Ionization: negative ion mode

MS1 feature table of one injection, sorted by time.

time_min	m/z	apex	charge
27.91	689.074	4.8e3	1
27.91	798.334	3.6e3	1
27.91	708.065	3.1e3	-
27.91	361.572	2.5e3	-
27.91	1026.248	2.3e3	-
27.91	301.036	2.3e3	-
27.91	305.577	2.1e3	-
27.91	699.180	1.6e3	-
27.91	613.159	1.4e3	-
27.91	241.050	1.3e3	-
27.91	609.214	1.3e3	-
27.91	338.569	1.3e3	-
27.91	609.233	1.1e3	-
27.94	305.076	1.2e4	-
27.94	203.385	4.9e3	-
27.94	707.258	2.3e3	-
27.94	609.103	2.1e3	1
27.94	1219.306	2.0e3	1
27.94	437.667	1.6e3	-
27.94	609.195	1.3e3	-
27.94	693.097	1.3e3	-
27.98	897.107	6.2e3	-
27.98	745.124	4.1e3	-
27.98	672.143	2.0e3	-
27.98	1135.665	2.0e3	-
27.98	648.125	1.6e3	-
27.98	715.109	1.3e3	-
27.98	959.080	1.3e3	-
27.98	834.116	1.1e3	-
28.01	900.106	1.7e3	-
28.01	350.098	1.6e3	-
28.01	608.137	1.4e3	-
28.01	547.241	1.2e3	-
28.01	1027.249	1.2e3	-
28.05	457.209	4.3e3	-
28.05	709.274	3.9e3	1
28.05	609.112	2.5e3	-
28.05	1027.359	1.7e3	-
28.05	413.204	1.6e3	-
28.05	222.765	1.4e3	-
